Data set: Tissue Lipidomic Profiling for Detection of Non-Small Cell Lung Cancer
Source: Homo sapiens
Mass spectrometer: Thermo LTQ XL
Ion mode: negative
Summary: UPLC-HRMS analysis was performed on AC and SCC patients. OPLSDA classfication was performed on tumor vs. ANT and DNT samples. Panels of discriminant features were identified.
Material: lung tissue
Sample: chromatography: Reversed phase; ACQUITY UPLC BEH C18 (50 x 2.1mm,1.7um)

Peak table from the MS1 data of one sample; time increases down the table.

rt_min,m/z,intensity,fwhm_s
10.59,167.0084,2.7e4,7
10.59,119.0001,2.5e4,13
10.59,118.9910,2.5e4,15
10.61,881.6745,1.1e5,37
10.61,714.5091,5.3e4,42
10.61,892.6836,3.4e4,30
10.61,123.0184,2.7e4,28
10.63,626.5479,5.6e4,18
10.63,150.0010,4.1e4,82
10.63,183.0654,2.9e4,33
10.65,225.0118,3.6e4,46
10.65,285.2064,3.6e4,22
10.65,189.0070,2.5e4,16
10.67,718.5379,4.0e5,33
10.67,164.0087,1.2e5,169
10.67,532.9243,4.3e4,133
10.67,741.5598,2.7e4,15
10.69,820.5814,2.1e5,34
10.69,647.5387,3.3e4,6
10.69,159.0015,3.1e4,12
10.69,139.0385,3.0e4,12
10.69,207.0498,2.6e4,23
10.71,800.6237,1.5e5,29
10.71,109.9979,4.0e4,124
10.71,667.0620,2.8e4,18
10.71,193.0857,2.7e4,23
10.72,235.9251,8.5e4,5
10.72,891.6790,7.3e4,23
10.72,255.2322,4.2e4,179
10.72,186.0295,3.1e4,25
10.72,201.0402,2.7e4,9
10.72,118.0394,2.6e4,26
10.74,891.5954,1.4e5,48
10.74,767.6061,3.9e4,20
10.74,181.0704,3.7e4,48
10.74,843.5567,2.6e4,18
10.76,143.0343,4.1e4,12
10.76,894.6592,3.4e4,25
10.76,148.0501,3.1e4,37
10.78,613.5600,1.7e5,29
10.78,801.6262,7.6e4,26
10.78,299.9180,3.2e4,9
10.78,311.2011,3.0e4,26
10.78,207.0035,2.9e4,29
10.80,844.4802,3.3e4,8
10.80,149.9753,3.1e4,27
10.80,219.0146,2.8e4,28
10.80,171.0298,2.6e4,8
10.82,745.5000,4.1e4,20
10.82,127.9722,3.2e4,38
10.82,167.0348,2.9e4,21
10.84,233.1537,6.8e4,15
10.84,381.2792,3.0e4,22
10.84,226.0356,3.0e4,20
10.84,138.0082,2.7e4,12
10.86,680.5429,7.3e4,39
10.86,186.1398,5.0e4,36
10.86,614.5622,4.7e4,18
10.86,145.0140,3.5e4,43
10.86,124.0024,3.0e4,14
10.86,193.0858,2.8e4,19
10.88,612.5562,3.2e5,38
10.88,868.6427,2.7e5,27
10.88,853.6598,5.1e4,38
10.88,874.5106,3.4e4,12
10.88,169.0499,3.1e4,62
10.88,183.0034,2.5e4,13
10.90,797.6081,5.8e4,32
10.90,549.4881,4.6e4,14
10.90,629.5466,4.1e4,21
10.90,767.6052,3.2e4,9
10.90,122.0061,2.8e4,29
10.92,744.6253,9.9e4,16
10.92,770.4534,8.0e4,11
10.92,1196.7880,4.5e4,25
10.92,171.0297,4.4e4,41
10.92,137.0341,3.6e4,57
10.92,240.9994,2.7e4,13
10.94,602.5277,5.1e4,42
10.96,127.9973,3.1e4,30
10.98,112.0024,3.7e4,122
10.98,159.1012,3.1e4,33
10.98,127.0133,3.0e4,15
11.00,249.9773,9.9e4,15
11.00,852.6544,8.8e4,25
11.00,770.9541,3.8e4,18
11.02,806.6443,1.7e5,25
11.02,788.4822,3.2e4,11
11.02,172.0966,2.9e4,7
11.04,740.5591,5.6e4,59
11.04,826.6409,5.3e4,28
11.04,111.0071,4.7e4,116
11.04,168.0036,3.0e4,7
11.04,763.4449,3.0e4,13
11.04,660.5432,2.9e4,7
11.04,153.0178,2.8e4,12
11.04,198.0397,2.8e4,16
11.06,127.0385,3.3e4,15
11.06,179.0337,2.9e4,15
11.08,805.6404,3.6e5,33
11.08,892.6036,1.4e5,64
11.08,892.6431,4.7e4,11
11.08,193.0142,2.7e4,20
11.10,775.5974,3.9e4,33
11.10,761.5319,3.4e4,18
11.10,688.5275,3.0e4,18
11.10,116.9269,2.6e4,19
11.12,771.5725,3.8e5,60
11.12,858.6769,3.5e5,31
11.12,213.9883,4.5e4,132
11.12,325.2167,4.0e4,86
11.12,227.1279,3.5e4,27
11.12,215.9927,3.4e4,19
11.13,769.9504,7.9e4,33
11.13,181.0502,2.5e4,8
11.15,803.5777,2.5e5,33
11.15,185.0092,2.4e5,448
11.15,136.9977,1.8e5,47
11.15,714.6018,7.7e4,22
11.15,829.5949,6.4e4,28
11.15,960.0269,5.4e4,25
11.15,814.5980,2.6e4,11
11.17,859.6808,9.8e4,28
11.17,820.6101,5.6e4,15
11.17,109.0027,3.5e4,35
11.17,149.9752,2.5e4,11
11.19,192.0218,4.4e4,77
11.19,209.0092,4.2e4,122
11.19,170.0094,3.6e4,54
11.19,199.0964,3.1e4,21
11.19,207.0497,2.7e4,13
11.21,876.6878,5.1e5,34
11.21,866.5896,2.8e5,52
11.21,664.5881,8.1e4,25
11.21,197.0091,3.7e4,30
11.21,232.9306,3.6e4,36
11.21,679.5308,3.0e4,19
11.21,285.2064,2.7e4,13
11.23,893.6079,6.4e4,31
11.25,624.5562,1.6e5,23
11.25,870.6138,1.3e5,32
11.25,959.5235,6.8e4,18
11.25,786.4657,4.0e4,30
11.25,135.9694,3.9e4,74
11.25,847.5652,3.8e4,74
11.25,777.6044,3.3e4,25
11.27,133.9980,5.9e5,60
11.27,121.0027,4.4e5,29
11.27,818.6476,2.1e5,23
11.27,877.6912,1.6e5,35
11.27,601.5153,4.2e4,40
11.27,918.6597,3.3e4,22
11.27,885.6390,3.2e4,39
11.27,177.0180,3.0e4,19
11.27,101.0227,3.0e4,38
11.29,599.4994,5.9e4,28
11.29,656.5826,4.9e4,34
11.29,460.3295,3.9e4,18
11.29,221.0301,3.0e4,13
11.29,843.5585,2.8e4,15
11.31,692.5439,5.1e4,18
11.31,573.4839,3.9e4,18
11.31,159.0015,3.2e4,58
11.31,188.9929,3.2e4,32
11.33,614.5273,5.1e4,21
11.33,142.0494,3.4e4,58
11.33,786.9659,3.0e4,8
11.33,118.0394,2.6e4,14
11.33,814.5986,2.5e4,25
11.35,641.5463,3.1e4,20
11.35,135.0435,2.8e4,13
11.35,213.1122,2.7e4,28
11.37,869.6093,3.2e5,49
11.37,698.5849,4.9e4,16
11.37,138.0082,3.3e4,9
11.37,628.5338,2.9e4,12
11.37,113.0591,2.7e4,20
11.39,817.6403,4.6e5,34
11.39,869.6780,1.2e5,27
11.39,878.6940,4.8e4,27
11.39,338.1968,3.8e4,92
11.39,693.5779,3.4e4,9
11.39,724.5519,3.2e4,13
11.39,764.5851,3.0e4,14
11.39,193.0142,2.9e4,23
11.39,193.0857,2.9e4,36
11.39,149.9753,2.8e4,13
11.39,914.5846,2.6e4,11
11.41,725.6038,5.2e4,15
11.41,910.6539,4.6e4,69
11.41,653.5460,4.3e4,22
11.41,134.0456,3.0e4,29
11.41,127.0748,2.6e4,15
11.43,849.6687,1.3e5,37
11.43,676.5877,1.2e5,39
11.43,846.6234,8.8e4,31
11.43,201.1120,4.2e4,150
11.43,699.5880,3.4e4,14
11.43,103.0384,2.6e4,22
11.45,708.6142,1.3e5,40
11.45,785.9632,6.3e4,31
11.45,481.3312,4.7e4,60
11.45,761.5327,4.1e4,8
11.45,124.0024,2.8e4,44
11.47,776.5997,7.2e4,19
11.47,762.9434,5.2e4,11
11.47,911.6541,3.9e4,25
11.47,311.2222,3.2e4,69
11.47,666.5587,3.0e4,11
11.47,651.5000,3.0e4,33
11.49,145.9981,5.7e5,15
11.49,895.6619,9.1e4,28
11.49,870.6797,8.4e4,25
11.49,166.0139,3.1e4,27
11.49,746.5091,2.6e4,8
11.51,122.0061,3.6e4,34
11.51,219.0147,2.9e4,46
11.51,381.2792,2.8e4,32
11.51,126.0010,2.6e4,9
11.53,179.0548,2.7e4,9
11.55,136.9977,1.9e5,23
11.55,225.0605,6.0e4,48
11.55,127.9973,3.7e4,76
11.55,215.9926,2.6e4,11
11.55,697.5329,2.6e4,7
11.57,157.0855,4.2e4,187
11.58,179.0338,3.4e4,35
11.60,175.0247,5.4e4,75
11.60,230.0309,3.5e4,46
11.60,159.1011,3.1e4,11
11.60,207.0036,3.1e4,40
11.60,158.9771,3.0e4,59
11.60,138.0082,2.6e4,13
11.62,184.0250,3.9e4,163
11.62,714.5086,3.5e4,28
11.62,763.4449,3.1e4,11
11.64,145.9981,5.3e5,7
11.64,797.5863,9.3e4,20
11.64,135.0184,6.3e4,91
11.64,231.9990,5.1e4,125
11.64,1185.8305,5.0e4,26
11.64,173.0083,4.3e4,37
11.64,763.5314,3.3e4,32
11.64,150.0011,3.0e4,87
11.64,140.0239,2.9e4,25
11.64,138.9691,2.6e4,21
11.66,698.5121,3.8e4,57
11.66,774.5658,3.5e4,16
11.66,705.5779,2.8e4,22
11.66,838.5954,2.6e4,15
11.68,873.6689,3.3e5,41
11.68,868.6436,2.7e5,32
11.68,894.6588,1.4e5,35
11.68,221.1536,5.3e4,129
11.68,842.5576,5.1e4,24
11.68,197.0092,3.3e4,7
11.68,118.9910,2.8e4,13
11.68,115.0020,2.6e4,37
11.68,923.6473,2.6e4,9
11.68,136.0388,2.6e4,28
11.70,888.6776,5.1e4,32
11.70,126.0181,3.9e4,46
11.70,123.0184,3.3e4,42
11.72,818.6272,5.1e5,28
11.72,650.5724,8.1e4,29
11.72,829.5953,5.2e4,35
11.72,194.0194,4.4e4,60
11.72,226.8001,4.1e4,51
11.72,176.9608,3.9e4,91
11.72,204.9879,3.9e4,129
11.72,895.6244,3.7e4,19
11.72,659.5398,3.6e4,30
11.72,797.5324,3.4e4,19
11.72,871.6157,3.4e4,53
11.72,162.0294,3.3e4,45
11.72,761.5320,3.3e4,14
11.72,127.9722,3.0e4,36
11.72,714.6038,3.0e4,8
11.72,100.9319,2.7e4,23
11.72,117.0541,2.5e4,19
11.74,690.6025,1.1e5,14
11.74,195.0498,7.0e4,38
11.74,136.8616,6.7e4,46
11.74,288.0719,4.4e4,47
11.74,724.5524,4.2e4,19
11.74,783.5986,4.1e4,19
11.74,139.9974,3.9e4,41
11.74,204.9991,3.8e4,54
11.74,690.5382,3.4e4,18
11.74,460.3296,3.1e4,22
11.74,860.5977,3.0e4,15
11.74,843.5559,3.0e4,18
11.74,906.6621,2.7e4,8
11.76,139.0055,1.5e5,52
11.76,869.6463,1.4e5,27
11.76,786.4655,3.5e4,9
11.78,136.9977,2.8e5,15
11.78,164.9927,1.4e5,67
11.78,706.5996,5.6e4,24
11.78,168.0037,4.1e4,33
11.78,306.0826,3.9e4,33
11.78,679.5061,3.8e4,26
11.78,770.4524,3.2e4,21
11.78,145.0140,3.1e4,21
11.78,116.9192,2.9e4,26
11.78,227.1278,2.9e4,14
11.78,848.5752,2.6e4,20
11.80,367.2633,1.2e5,108
11.80,180.0036,5.2e4,45
11.80,136.8901,3.8e4,40
11.80,682.5978,3.2e4,17
11.80,108.0187,3.0e4,43
11.80,943.5118,2.9e4,18
11.80,793.5570,2.7e4,24
11.80,228.1595,2.6e4,14
11.80,183.9986,2.6e4,8
11.82,126.9034,1.5e5,32
11.82,921.6775,1.1e5,32
11.82,148.0137,7.5e4,104
11.82,689.5344,6.4e4,18
11.82,308.0981,6.2e4,37
11.82,152.0086,6.0e4,59
11.82,167.0084,3.9e4,101
11.82,172.0503,2.9e4,14
11.82,723.5877,2.9e4,6
11.82,159.9742,2.7e4,9
11.82,890.5832,2.7e4,13
11.84,152.9926,1.7e5,172
11.84,782.5970,1.6e5,28
11.84,133.0126,1.5e5,30
11.84,265.1474,1.1e5,33
11.84,109.0027,4.0e4,65
11.84,163.0246,4.0e4,68
11.84,155.0699,2.8e4,7
11.86,237.0256,6.2e4,48
11.86,125.8986,4.3e4,45
11.86,144.0651,4.3e4,52
11.86,306.0753,3.4e4,32
11.86,763.4444,3.0e4,7
11.88,134.8931,1.1e5,40
11.88,135.9694,6.2e4,51
11.88,206.0196,4.6e4,82
11.88,900.5936,4.5e4,53
11.88,149.9818,3.1e4,34
11.90,133.9980,5.5e5,36
11.90,920.6742,2.0e5,31
11.90,136.0137,1.6e5,100
11.90,468.1348,5.4e4,59
11.90,383.3159,3.7e4,24
11.90,911.6516,2.8e4,18
11.92,136.9977,2.5e5,17
11.92,134.8634,1.3e5,66
11.92,726.6255,7.2e4,14
11.92,187.0248,5.1e4,136
11.92,240.0153,2.6e4,51
11.94,138.0181,8.3e4,154
11.94,223.0098,4.7e4,78
11.94,311.2010,3.6e4,91
11.94,144.0552,2.8e4,65
11.94,183.0034,2.5e4,9
11.96,197.0092,4.2e4,37
11.96,717.5992,3.7e4,24
11.96,160.0502,3.0e4,15
11.96,744.6143,2.8e4,12
11.96,173.1169,2.7e4,11
11.96,122.0312,2.7e4,20
11.98,225.0118,5.1e4,40
11.98,1167.8194,4.9e4,56
11.98,120.0187,3.5e4,30
11.98,179.0197,2.8e4,22
11.98,680.5810,2.5e4,5
12.02,235.9251,9.1e4,14
12.02,1152.8288,4.1e4,13
12.02,127.0133,3.5e4,84
12.02,226.0356,2.7e4,8
12.04,123.9004,9.2e4,163
12.04,743.6137,4.9e4,31
12.04,716.5951,4.7e4,20
12.06,870.6573,1.2e5,34
12.06,109.0391,3.7e4,132
12.06,180.8582,3.2e4,39
12.06,155.0699,2.8e4,15
12.06,249.1490,2.7e4,13
12.08,155.0083,7.6e4,163
12.08,846.5637,7.4e4,70
12.08,248.9724,3.8e4,143
12.08,122.0344,3.7e4,77
12.08,795.6170,3.6e4,24
12.08,159.1012,2.6e4,14
12.10,116.9269,4.3e4,81
12.10,155.0346,3.3e4,39
12.10,943.5112,2.8e4,14
12.10,763.4452,2.5e4,9
12.10,460.3294,2.5e4,14
12.12,775.5958,3.7e4,79
12.12,148.0501,3.4e4,46
12.14,1178.7768,4.1e5,30
12.14,1180.7824,1.1e5,30
12.14,215.1277,3.4e4,96
12.16,797.5486,6.4e4,21
